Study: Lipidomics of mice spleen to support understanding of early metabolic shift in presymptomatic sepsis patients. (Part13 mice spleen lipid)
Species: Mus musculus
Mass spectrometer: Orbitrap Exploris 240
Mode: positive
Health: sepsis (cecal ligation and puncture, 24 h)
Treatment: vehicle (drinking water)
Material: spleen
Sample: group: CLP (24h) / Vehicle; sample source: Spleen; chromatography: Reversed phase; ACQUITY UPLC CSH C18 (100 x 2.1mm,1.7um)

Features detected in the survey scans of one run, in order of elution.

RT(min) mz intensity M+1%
0.89 478.236 7.9e5 25
0.89 530.348 6.5e5 30
0.89 225.060 5.8e5 -
0.89 281.051 4.4e5 -
0.89 866.555 4.0e5 99
0.89 298.082 4.0e5 -
0.89 430.259 3.1e5 30
0.89 251.128 3.0e5 -
0.89 428.280 2.7e5 -
0.90 266.150 3.7e6 15
0.90 210.087 3.2e6 10
0.90 283.175 4.0e5 -
0.91 660.489 1.5e6 41
0.91 265.079 3.3e5 20
0.92 616.463 1.9e6 36
0.92 500.361 3.3e5 62
0.93 572.437 2.0e6 32
0.93 350.173 7.4e5 22
0.93 478.348 3.7e5 49
0.94 310.235 1.1e6 15
0.94 468.389 6.7e5 29
0.94 456.335 4.3e5 54
0.94 424.363 3.3e5 23
0.94 894.636 2.7e5 42
0.94 600.468 2.6e5 34
0.95 528.411 2.1e6 29
0.95 512.416 7.1e5 26
0.95 850.610 4.6e5 47
0.95 556.442 4.4e5 34
0.95 434.322 4.1e5 42
0.95 514.358 3.1e5 65
0.95 384.192 2.6e5 -
0.96 484.384 2.0e6 28
0.96 328.357 6.0e5 27
0.96 492.345 4.3e5 -
0.97 440.358 1.9e6 23
0.97 806.584 7.7e5 48
0.97 302.305 7.3e5 18
0.98 762.557 1.2e6 40
0.98 244.227 7.7e5 13
0.98 470.332 6.0e5 40
0.98 371.327 3.9e5 21
0.98 922.630 3.6e5 52
1.00 718.531 1.7e6 35
1.00 396.332 1.3e6 23
1.00 503.114 7.6e5 35
1.00 878.604 7.0e5 51
1.00 448.319 5.9e5 52
1.00 372.311 4.1e5 22
1.00 379.305 4.1e5 -
1.00 300.290 3.8e5 23
1.00 280.263 2.8e5 -
1.01 834.578 1.4e6 52
1.01 442.295 1.3e6 28
1.01 369.206 5.4e5 26
1.01 425.775 4.7e5 69
1.01 305.168 3.5e5 -
1.01 426.306 2.8e5 50
1.01 468.309 2.8e5 37
1.02 790.552 2.5e6 45
1.02 674.505 2.1e6 35
1.02 494.324 1.8e6 -
1.02 633.351 5.4e5 41
1.02 285.161 3.6e5 -
1.02 229.099 2.9e5 -
1.03 630.479 2.6e6 35
1.03 850.543 1.2e6 51
1.03 521.657 3.8e5 86
1.04 430.404 5.7e5 -
1.04 566.322 5.4e5 -
1.04 316.321 5.2e5 -
1.04 277.216 4.9e5 -
1.04 781.982 4.7e5 100
1.04 418.353 4.6e5 -
1.04 416.337 4.2e5 -
1.04 329.316 3.8e5 -
1.04 596.335 2.7e5 -
1.05 586.453 2.7e6 33
1.05 355.284 1.0e6 29
1.05 495.327 5.6e5 -
1.05 432.421 3.0e5 -
1.05 228.269 2.7e5 -
1.05 398.326 2.6e5 -
1.06 542.426 2.9e6 37
1.06 360.362 3.6e5 -
1.06 431.065 2.8e5 -
1.06 338.230 2.7e5 -
1.07 227.022 2.6e6 -
1.07 248.059 2.3e6 -
1.07 207.032 1.4e6 -
1.07 283.047 1.0e6 -
1.07 203.086 9.4e5 -
1.07 341.108 9.1e5 -
1.07 448.185 8.8e5 26
1.07 406.138 8.5e5 40
1.07 250.038 6.7e5 -
1.07 322.078 6.6e5 -
1.07 283.031 4.9e5 -
1.07 393.106 4.3e5 -
1.07 549.044 3.9e5 34
1.07 478.177 3.5e5 -
1.07 672.434 3.3e5 111
1.07 820.599 3.1e5 41
1.07 316.248 3.1e5 -
1.07 228.022 2.9e5 -
1.08 498.400 2.8e6 21
1.08 554.288 2.6e6 28
1.08 570.357 1.6e6 41
1.08 282.051 1.5e6 -
1.08 572.335 1.2e6 48
1.08 226.042 1.1e6 -
1.08 227.040 7.7e5 -
1.08 229.001 5.4e5 -
1.08 420.154 5.2e5 44
1.08 504.827 2.8e5 -
1.08 267.036 2.7e5 -
1.09 448.342 2.1e6 27
1.09 233.190 5.5e5 -
1.09 547.269 4.9e5 -
1.10 454.374 2.5e6 26
1.10 620.358 1.3e6 44
1.10 564.296 1.1e6 35
1.10 335.279 1.1e6 24
1.10 776.573 6.0e5 52
1.10 352.306 5.2e5 -
1.10 592.327 4.5e5 -
1.10 408.368 3.4e5 -
1.11 332.331 7.2e5 24
1.11 732.546 6.7e5 45
1.11 303.232 6.5e5 -
1.13 424.342 1.8e6 27
1.13 410.348 1.8e6 25
1.13 478.293 9.2e5 28
1.13 291.253 7.7e5 15
1.13 688.520 7.4e5 40
1.13 393.321 5.0e5 -
1.13 335.133 3.7e5 -
1.13 384.347 3.5e5 -
1.14 528.308 5.7e5 27
1.15 482.369 2.4e6 27
1.15 644.495 8.3e5 38
1.16 349.295 1.2e6 18
1.16 366.321 7.0e5 21
1.16 482.324 4.4e5 34
1.16 422.384 2.6e5 34
1.17 438.343 1.4e6 23
1.17 395.277 4.4e5 28
1.17 373.295 2.9e5 18
1.18 546.356 1.9e6 32
1.18 406.121 1.6e6 27
1.18 600.468 9.3e5 32
1.18 556.304 4.7e5 36
1.19 305.269 5.5e5 18
1.20 556.442 9.5e5 31
1.20 366.337 4.1e5 27
1.20 377.290 3.5e5 -
1.20 394.316 3.5e5 27
1.21 386.399 3.6e5 26
1.21 564.394 2.8e5 29
1.22 512.416 9.4e5 26
1.22 326.378 4.4e5 27
1.22 521.118 3.1e5 52
1.24 300.290 2.4e6 20
1.24 415.073 3.8e5 41
1.24 820.599 2.9e5 44
1.25 776.573 4.8e5 43
1.25 746.563 2.7e5 42
1.26 468.389 1.0e6 28
1.26 496.420 3.2e5 37
1.26 540.447 3.2e5 37
1.27 732.547 6.8e5 38
1.27 702.537 3.1e5 46
1.27 215.083 2.8e5 -
1.27 616.050 2.7e5 107
1.28 341.248 1.3e6 24
1.28 397.214 2.8e5 23
1.29 688.521 1.2e6 33
1.29 424.363 7.2e5 25
1.29 381.240 6.6e5 24
1.29 404.316 4.4e5 23
1.29 492.324 3.5e5 36
1.30 572.371 2.2e6 33
1.30 548.386 7.8e5 33
1.30 475.297 3.9e5 41
1.30 658.510 3.5e5 49
1.31 293.247 4.4e5 23
1.31 370.295 2.6e5 -
1.32 644.495 1.6e6 35
1.32 298.347 5.9e5 23
1.32 363.310 4.0e5 27
1.33 524.362 4.2e5 -
1.33 614.484 4.2e5 46
1.33 524.334 3.3e5 27
1.33 380.337 3.0e5 23
1.33 442.368 2.7e5 -
1.34 600.468 2.0e6 35
1.34 518.322 1.2e6 29
1.34 580.292 5.1e5 33
1.34 634.291 3.9e5 23
1.34 482.137 3.4e5 45
1.34 447.099 3.4e5 43
1.36 302.305 1.3e6 28
1.37 357.240 1.9e6 22
1.37 530.324 1.0e6 27
1.37 285.221 8.4e5 28
1.37 373.214 5.2e5 -
1.37 380.316 5.0e5 25
1.37 286.310 3.5e5 -
1.37 319.284 3.0e5 -
1.37 394.332 2.7e5 -
1.38 556.442 2.5e6 33
1.38 449.079 1.2e6 -
1.38 251.047 8.2e5 -
1.38 309.242 5.2e5 -
1.38 594.376 3.2e5 -
1.39 426.358 3.2e6 27
1.39 431.068 8.3e5 -
1.40 512.416 3.5e6 30
1.40 402.358 1.9e6 -
1.40 270.315 1.2e6 -
1.40 526.431 6.4e5 -
1.41 454.293 3.0e6 37
1.41 528.393 1.4e6 -
1.41 462.147 1.2e6 -
1.41 570.458 6.4e5 -
1.41 249.059 6.4e5 -
1.42 248.059 3.6e6 -
1.42 494.173 3.1e6 40
1.42 449.114 2.5e6 27
1.42 207.033 2.4e6 -
1.42 203.086 2.2e6 -
1.42 375.095 2.2e6 -
1.42 322.078 1.8e6 -
1.42 226.042 1.7e6 -
1.42 229.001 1.4e6 -
1.42 227.040 1.4e6 -
1.42 250.038 1.2e6 -
1.42 241.074 1.2e6 -
1.42 227.448 8.1e5 -
1.42 489.128 7.8e5 -
1.43 341.109 2.3e6 -
1.43 283.030 1.6e6 -
1.43 623.064 9.0e5 -
1.43 227.452 6.7e5 -
1.43 285.009 6.5e5 -
1.43 547.084 6.2e5 -
1.43 636.424 5.8e5 -
1.43 482.405 4.9e5 -
1.43 209.012 4.6e5 -
1.44 548.301 3.3e6 35
1.44 468.389 3.2e6 42
1.44 256.300 2.2e6 -
1.44 576.331 1.3e6 -
1.44 489.107 4.3e5 -
1.45 399.310 4.8e5 -
1.46 438.379 6.1e5 -
1.48 424.363 3.3e6 23
1.48 407.337 6.4e5 -
1.48 336.326 5.1e5 -
1.49 487.352 1.2e6 -
1.49 428.374 3.1e5 -
1.50 480.309 2.3e6 25
1.50 452.374 5.2e5 39
1.50 300.145 2.7e5 -
1.51 363.311 2.3e6 25
1.51 380.337 1.5e6 28
1.51 368.352 5.7e5 24
1.51 436.400 5.5e5 30
1.51 686.574 4.8e5 41
1.51 431.068 4.4e5 35
1.51 387.205 3.9e5 -
1.51 408.368 3.4e5 30
1.52 523.097 1.8e6 54
1.52 548.371 1.5e6 30
1.52 540.124 1.4e6 46
1.52 352.321 9.2e5 26
1.52 505.087 7.7e5 37
1.52 480.344 7.6e5 26
1.52 324.290 5.4e5 -
1.52 286.310 4.6e5 22
1.52 464.358 4.6e5 -
1.52 425.410 3.8e5 27
1.52 374.303 2.6e5 -
1.53 319.263 9.7e5 23
1.53 568.156 5.0e5 43
1.53 359.256 3.3e5 -
1.54 311.164 2.6e5 -
1.55 319.284 1.6e6 21
1.55 412.379 7.7e5 26
1.55 336.311 4.4e5 19
1.55 392.373 4.2e5 23
1.56 373.081 6.2e5 28
1.57 654.332 3.0e6 37
1.57 710.395 1.7e6 41
1.57 637.305 8.4e5 34
1.57 682.364 7.9e5 38
1.57 696.380 3.4e5 -
1.57 595.137 3.2e5 54
1.58 482.361 6.8e5 25
1.60 510.356 7.4e5 27
1.62 438.298 2.2e6 21
1.66 508.376 8.2e5 33
1.67 532.421 4.5e5 37
1.67 441.321 3.8e5 30
1.67 504.390 3.5e5 31
1.67 219.174 3.4e5 -
1.67 481.314 2.9e5 28
1.67 381.300 2.7e5 26
1.70 464.314 9.5e5 26
1.72 505.087 8.3e5 46
1.72 523.097 7.3e5 50
1.72 540.124 6.1e5 49
1.72 429.089 3.7e5 36
1.72 488.410 2.8e5 35
1.73 345.279 1.6e6 27
1.73 385.272 4.6e5 30
1.73 650.439 4.1e5 37
1.73 568.156 3.4e5 48
1.73 344.316 2.8e5 16
1.73 630.174 2.7e5 60
1.74 462.313 9.8e5 28
1.74 389.224 3.6e5 26
1.74 434.282 3.1e5 28
1.74 408.347 2.8e5 29
1.80 464.410 4.8e5 29
1.82 354.337 9.0e5 24
1.82 369.200 6.6e5 25
1.82 312.363 5.9e5 24
1.82 716.552 3.9e5 42
1.82 427.426 2.7e5 29
1.83 382.368 2.9e6 26
1.83 521.118 7.4e5 46
1.83 556.155 3.2e5 41
1.84 300.290 5.8e5 20
1.85 930.636 3.2e5 53
1.86 672.526 4.4e5 45
1.87 428.373 2.8e6 27
1.87 523.097 2.3e6 41
1.87 568.155 5.6e5 44
1.87 506.087 3.0e5 -
1.88 540.124 5.5e5 49
1.88 886.610 4.9e5 55
1.88 540.160 4.7e5 47
1.91 408.293 2.3e6 29
1.91 470.215 1.2e6 26
1.91 628.500 6.9e5 32
1.92 427.303 8.4e5 25
1.92 842.583 7.3e5 50
1.92 369.384 4.8e5 29
1.92 546.353 4.8e5 30
1.92 450.379 3.0e5 34
1.93 387.311 6.7e5 29
1.95 314.342 1.9e6 21
1.95 354.337 9.6e5 -
1.95 798.558 8.3e5 -
1.95 584.473 7.3e5 36
1.95 454.389 5.7e5 31
1.96 369.199 5.2e5 -
1.98 550.387 1.1e6 -
1.99 227.453 1.4e6 -
1.99 430.389 1.3e6 -
2.00 248.059 2.7e6 -
2.00 225.061 2.7e6 -
2.00 267.000 1.8e6 -
2.00 300.061 1.6e6 -
2.00 250.038 1.3e6 -
2.00 226.042 1.2e6 -
2.02 227.022 3.5e6 -
2.02 503.107 3.3e6 46
2.02 569.193 3.0e6 41
2.02 268.978 2.1e6 -
2.02 581.188 2.0e6 -
2.02 285.010 1.8e6 -
2.02 207.033 1.2e6 -
2.02 429.089 1.1e6 -
2.02 598.186 1.1e6 -
2.02 341.055 1.0e6 -
2.02 229.001 8.6e5 -
2.03 227.448 1.6e6 -
2.03 536.165 1.1e6 -
2.05 518.369 2.4e6 -
2.05 574.432 2.2e6 -
2.05 546.400 1.0e6 -
2.06 523.324 1.4e6 -
2.06 496.421 1.2e6 -
2.08 270.316 4.4e5 -
2.08 542.122 2.6e5 -
2.09 540.123 9.9e5 -
2.09 523.098 9.3e5 54
2.09 597.116 6.9e5 59
2.09 568.156 4.2e5 -
2.10 616.142 5.4e5 -
2.10 480.157 3.1e5 -
2.11 452.395 7.3e5 28
2.11 645.466 3.4e5 52
2.11 282.279 2.9e5 -
2.12 224.128 9.0e5 19
2.12 670.511 6.0e5 38
2.14 714.605 1.8e6 39
2.14 742.637 1.5e6 49
